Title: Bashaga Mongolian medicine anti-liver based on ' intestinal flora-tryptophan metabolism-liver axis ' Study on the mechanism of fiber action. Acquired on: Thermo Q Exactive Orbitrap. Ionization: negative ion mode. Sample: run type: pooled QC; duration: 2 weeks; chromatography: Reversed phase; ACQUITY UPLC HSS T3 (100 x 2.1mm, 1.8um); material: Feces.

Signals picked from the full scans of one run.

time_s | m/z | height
151 | 247.039 | 1.2e5
151 | 164.035 | 1.1e5
151 | 284.125 | 1.1e5
151 | 373.173 | 1.1e5
151 | 231.051 | 9.9e4
151 | 243.135 | 9.8e4
151 | 298.105 | 9.3e4
151 | 328.151 | 9.1e4
151 | 383.120 | 9.1e4
151 | 229.035 | 9.1e4
151 | 247.082 | 8.9e4
151 | 283.050 | 8.8e4
151 | 281.114 | 8.6e4
151 | 334.061 | 8.2e4
151 | 245.067 | 8.2e4
151 | 296.100 | 8.0e4
151 | 210.077 | 8.0e4
151 | 485.151 | 7.6e4
151 | 322.060 | 7.4e4
151 | 157.013 | 6.7e4
151 | 289.104 | 6.7e4
151 | 325.115 | 6.5e4
153 | 276.018 | 3.0e5
153 | 108.044 | 3.0e5
153 | 277.086 | 2.4e5
153 | 291.055 | 1.9e5
153 | 281.971 | 1.7e5
153 | 205.071 | 1.7e5
153 | 214.072 | 1.6e5
153 | 285.109 | 1.4e5
153 | 291.996 | 1.3e5
153 | 239.059 | 1.2e5
153 | 234.044 | 1.1e5
153 | 130.050 | 1.0e5
153 | 363.142 | 1.0e5
153 | 315.120 | 7.6e4
153 | 255.135 | 7.4e4
153 | 140.034 | 5.6e4
156 | 181.036 | 5.3e5
156 | 214.018 | 5.2e5
156 | 273.110 | 4.9e5
156 | 186.077 | 4.7e5
156 | 255.099 | 3.4e5
156 | 262.039 | 2.9e5
156 | 220.028 | 2.8e5
156 | 264.055 | 2.0e5
156 | 264.969 | 2.0e5
156 | 417.098 | 1.9e5
156 | 537.194 | 1.6e5
156 | 321.156 | 1.3e5
156 | 478.179 | 1.3e5
156 | 125.035 | 1.1e5
156 | 228.051 | 1.0e5
156 | 248.114 | 1.0e5
156 | 136.039 | 1.0e5
156 | 276.109 | 9.8e4
156 | 191.092 | 9.7e4
156 | 270.062 | 9.6e4
156 | 205.017 | 9.3e4
156 | 415.172 | 9.3e4
156 | 254.078 | 8.9e4
156 | 283.130 | 8.1e4
156 | 475.164 | 8.0e4
156 | 237.088 | 7.8e4
156 | 339.076 | 7.2e4
156 | 326.136 | 6.8e4
156 | 323.171 | 6.8e4
156 | 261.098 | 6.3e4
156 | 155.034 | 6.3e4
156 | 231.044 | 4.9e4
158 | 165.041 | 5.7e5
158 | 287.089 | 5.6e5
158 | 184.061 | 5.2e5
158 | 233.012 | 3.4e5
158 | 215.140 | 3.2e5
158 | 211.072 | 2.1e5
158 | 344.183 | 1.7e5
158 | 235.119 | 1.5e5
158 | 221.049 | 1.2e5
158 | 298.061 | 1.1e5
158 | 286.003 | 1.1e5
158 | 138.019 | 1.1e5
158 | 213.124 | 9.7e4
158 | 179.038 | 9.5e4
158 | 277.059 | 9.0e4
158 | 201.040 | 7.7e4
158 | 239.067 | 7.4e4
158 | 309.110 | 6.5e4
158 | 204.033 | 6.2e4
160 | 173.081 | 5.1e5
160 | 246.098 | 3.0e5
160 | 357.080 | 2.8e5
160 | 242.067 | 1.6e5
160 | 277.120 | 1.6e5
160 | 243.051 | 1.4e5
160 | 293.115 | 1.3e5
160 | 171.066 | 1.1e5
160 | 244.119 | 1.0e5
160 | 329.136 | 9.5e4
160 | 223.064 | 9.3e4
160 | 286.177 | 9.1e4
160 | 261.062 | 9.0e4
160 | 320.089 | 8.2e4
160 | 306.066 | 7.5e4
160 | 253.075 | 7.0e4
160 | 328.053 | 6.8e4
160 | 301.997 | 6.2e4
160 | 219.087 | 6.1e4
160 | 279.135 | 6.1e4
160 | 274.040 | 5.4e4
160 | 362.876 | 4.2e4
162 | 164.071 | 3.7e5
162 | 215.002 | 3.1e5
162 | 188.092 | 3.1e5
162 | 230.960 | 3.0e5
162 | 258.098 | 2.9e5
162 | 295.086 | 2.4e5
162 | 178.050 | 2.1e5
162 | 358.199 | 1.8e5
162 | 289.050 | 1.7e5
162 | 271.094 | 1.5e5
162 | 226.072 | 1.5e5
162 | 334.141 | 1.5e5
162 | 230.103 | 1.4e5
162 | 310.002 | 1.3e5
162 | 193.017 | 1.3e5
162 | 284.060 | 1.1e5
162 | 143.034 | 1.0e5
162 | 218.013 | 1.0e5
162 | 225.088 | 9.1e4
162 | 229.119 | 8.6e4
162 | 213.957 | 8.1e4
162 | 353.136 | 7.5e4
162 | 342.167 | 5.4e4
162 | 182.082 | 4.6e4
162 | 109.040 | 4.5e4
162 | 328.115 | 3.7e4
164 | 162.019 | 6.0e5
164 | 187.108 | 5.2e5
164 | 305.161 | 4.5e5
164 | 281.099 | 4.0e5
164 | 231.135 | 3.9e5
164 | 258.146 | 2.9e5
164 | 173.045 | 2.7e5
164 | 217.119 | 2.5e5
164 | 244.130 | 2.3e5
164 | 269.115 | 2.0e5
164 | 323.081 | 1.9e5
164 | 307.176 | 1.8e5
164 | 251.060 | 1.7e5
164 | 150.055 | 1.7e5
164 | 299.125 | 1.7e5
164 | 277.129 | 1.5e5
164 | 139.039 | 1.5e5
164 | 286.093 | 8.8e4
164 | 213.088 | 8.7e4
164 | 205.108 | 8.0e4
164 | 319.050 | 7.4e4
164 | 231.033 | 7.3e4
164 | 312.120 | 7.3e4
164 | 255.054 | 7.0e4
164 | 297.109 | 6.8e4
164 | 368.157 | 5.3e4
164 | 331.061 | 4.8e4
164 | 349.187 | 4.6e4
164 | 375.076 | 4.5e4
166 | 189.076 | 5.3e5
166 | 233.103 | 5.3e5
166 | 231.087 | 4.9e5
166 | 227.140 | 4.8e5
166 | 275.114 | 3.4e5
166 | 201.124 | 3.4e5
166 | 253.119 | 3.1e5
166 | 273.135 | 3.1e5
166 | 245.013 | 2.9e5
166 | 299.081 | 2.2e5
166 | 200.092 | 1.8e5
166 | 152.034 | 1.7e5
166 | 273.098 | 1.4e5
166 | 249.044 | 1.0e5
166 | 158.081 | 9.6e4
166 | 387.189 | 9.1e4
166 | 191.038 | 8.2e4
166 | 315.066 | 8.1e4
166 | 314.125 | 6.3e4
166 | 273.055 | 5.6e4
166 | 369.131 | 5.6e4
166 | 301.050 | 5.4e4
168 | 269.151 | 6.2e5
168 | 156.066 | 6.1e5
168 | 215.038 | 3.4e5
168 | 219.124 | 3.3e5
168 | 368.099 | 3.3e5
168 | 176.035 | 2.6e5
168 | 214.108 | 2.6e5
168 | 302.172 | 1.8e5
168 | 240.051 | 1.7e5
168 | 202.108 | 1.5e5
168 | 229.017 | 1.4e5
168 | 187.097 | 1.4e5
168 | 272.162 | 1.4e5
168 | 372.214 | 1.3e5
168 | 159.066 | 9.8e4
168 | 263.150 | 9.2e4
168 | 338.089 | 8.7e4
168 | 251.104 | 8.2e4
168 | 317.034 | 7.0e4
168 | 317.125 | 7.0e4
168 | 312.109 | 6.5e4
168 | 268.083 | 6.4e4
168 | 212.093 | 6.2e4
168 | 363.076 | 5.6e4
168 | 272.114 | 4.7e4
168 | 179.936 | 4.4e4
170 | 229.156 | 6.4e5
170 | 124.039 | 3.9e5
170 | 228.033 | 3.2e5
170 | 285.055 | 2.4e5
170 | 293.070 | 2.3e5
170 | 311.125 | 2.3e5
170 | 395.171 | 1.6e5
170 | 221.093 | 1.6e5
170 | 293.151 | 1.5e5
170 | 205.061 | 1.5e5
170 | 166.050 | 1.4e5
170 | 321.065 | 1.4e5
170 | 201.022 | 1.3e5
170 | 269.078 | 1.3e5
170 | 319.140 | 1.2e5
170 | 389.052 | 1.1e5
170 | 228.088 | 1.1e5
170 | 397.223 | 1.0e5
170 | 224.056 | 9.4e4
170 | 236.056 | 7.6e4
170 | 242.103 | 7.3e4
170 | 314.172 | 7.2e4
170 | 285.146 | 6.8e4
170 | 246.044 | 6.2e4
170 | 328.188 | 6.1e4
170 | 322.141 | 4.8e4
170 | 316.050 | 4.0e4
172 | 267.091 | 4.4e5
172 | 179.034 | 3.8e5
172 | 284.114 | 3.0e5
172 | 297.066 | 3.0e5
172 | 254.067 | 2.6e5
172 | 303.156 | 2.2e5
172 | 365.137 | 1.3e5
172 | 202.018 | 1.1e5
172 | 284.162 | 9.4e4
172 | 309.146 | 8.3e4
172 | 224.020 | 7.4e4
172 | 218.111 | 7.1e4
172 | 310.093 | 6.9e4
172 | 122.060 | 5.9e4
172 | 256.119 | 5.8e4
172 | 356.183 | 4.2e4
172 | 337.141 | 4.0e4
175 | 323.162 | 4.4e5
175 | 263.068 | 3.3e5
175 | 187.061 | 3.0e5
175 | 232.109 | 2.9e5
175 | 216.087 | 2.0e5
175 | 198.077 | 1.6e5
175 | 215.049 | 1.4e5
175 | 283.094 | 1.1e5
175 | 210.040 | 1.0e5
175 | 326.209 | 1.0e5
175 | 519.144 | 1.0e5
175 | 181.071 | 8.2e4
175 | 259.028 | 7.5e4
175 | 413.084 | 6.2e4
175 | 211.061 | 6.1e4
175 | 329.081 | 5.8e4
175 | 361.162 | 5.3e4
175 | 223.109 | 5.1e4
175 | 335.126 | 4.7e4
177 | 239.104 | 6.0e5
177 | 276.099 | 4.2e5
177 | 175.097 | 3.4e5
177 | 341.063 | 3.3e5
177 | 383.092 | 3.2e5
177 | 203.092 | 2.9e5
177 | 230.997 | 1.9e5
177 | 295.166 | 1.1e5
177 | 232.119 | 1.1e5
177 | 352.104 | 1.0e5
177 | 146.024 | 7.6e4
177 | 244.127 | 4.6e4
177 | 291.101 | 4.1e4
179 | 346.116 | 6.3e5
179 | 183.029 | 3.3e5
179 | 264.088 | 2.7e5
179 | 267.099 | 8.5e4
179 | 163.039 | 8.0e4
179 | 154.061 | 7.9e4
179 | 243.899 | 7.8e4
179 | 283.084 | 5.7e4
179 | 185.081 | 5.3e4
181 | 243.171 | 5.6e5
181 | 227.104 | 2.2e5
181 | 226.108 | 2.2e5
181 | 123.044 | 1.7e5
181 | 356.047 | 1.7e5
181 | 277.123 | 1.5e5
181 | 167.034 | 1.3e5
181 | 485.112 | 9.9e4
181 | 222.077 | 9.0e4
181 | 131.070 | 4.7e4
183 | 176.035 | 6.2e5
183 | 257.103 | 5.6e5
183 | 536.207 | 5.4e5
183 | 279.091 | 5.4e5
183 | 248.056 | 5.3e5
183 | 271.047 | 5.3e5
183 | 425.103 | 5.1e5
183 | 161.047 | 5.0e5
183 | 149.027 | 5.0e5
183 | 235.065 | 4.9e5
183 | 289.076 | 4.7e5
183 | 281.070 | 4.6e5
183 | 215.092 | 4.6e5
183 | 291.024 | 4.6e5
183 | 455.102 | 4.5e5
183 | 317.106 | 4.5e5
183 | 277.075 | 4.5e5
183 | 335.117 | 4.3e5
183 | 301.129 | 4.2e5
183 | 461.185 | 4.1e5
183 | 261.134 | 3.9e5
183 | 305.070 | 3.9e5
183 | 324.945 | 3.8e5
183 | 291.091 | 3.7e5
183 | 337.039 | 3.7e5
183 | 467.194 | 3.4e5
183 | 295.049 | 3.3e5
183 | 349.096 | 3.3e5
183 | 315.091 | 3.2e5
183 | 247.065 | 3.1e5
183 | 265.076 | 3.0e5
183 | 339.112 | 2.9e5
183 | 135.894 | 2.8e5
183 | 441.122 | 2.7e5
183 | 289.039 | 2.6e5
183 | 135.970 | 2.6e5
183 | 274.033 | 2.6e5
183 | 472.277 | 2.6e5
183 | 445.154 | 2.5e5
183 | 377.091 | 2.5e5
183 | 134.060 | 2.4e5
183 | 332.078 | 2.4e5
183 | 194.045 | 2.4e5
183 | 335.081 | 2.4e5
183 | 363.111 | 2.4e5
183 | 322.961 | 2.3e5
183 | 409.281 | 2.3e5
183 | 337.096 | 2.2e5
183 | 259.073 | 2.1e5
183 | 347.081 | 2.1e5
183 | 331.086 | 2.1e5
183 | 299.114 | 2.1e5
183 | 227.056 | 2.0e5
183 | 463.165 | 2.0e5
183 | 189.113 | 1.9e5
183 | 243.087 | 1.8e5
183 | 118.926 | 1.8e5
183 | 194.905 | 1.8e5
183 | 308.078 | 1.8e5
183 | 350.089 | 1.8e5
183 | 289.998 | 1.7e5
183 | 357.215 | 1.7e5
183 | 459.169 | 1.7e5
183 | 301.075 | 1.7e5
183 | 262.036 | 1.7e5
183 | 357.064 | 1.6e5
183 | 309.138 | 1.6e5
183 | 333.065 | 1.6e5
183 | 365.091 | 1.6e5
183 | 389.091 | 1.6e5
183 | 261.080 | 1.5e5
183 | 393.122 | 1.5e5
183 | 213.076 | 1.4e5
183 | 433.115 | 1.4e5
183 | 325.096 | 1.4e5
183 | 327.110 | 1.4e5
183 | 270.098 | 1.3e5
183 | 325.185 | 1.3e5
183 | 317.070 | 1.3e5
183 | 330.065 | 1.2e5
183 | 443.229 | 1.2e5
183 | 199.061 | 1.2e5
183 | 245.103 | 1.2e5
183 | 297.099 | 8.7e4
183 | 223.065 | 6.7e4
183 | 483.097 | 6.2e4
183 | 290.071 | 6.0e4
183 | 331.140 | 6.0e4
185 | 333.135 | 4.5e5
185 | 175.060 | 3.9e5
185 | 467.065 | 3.7e5
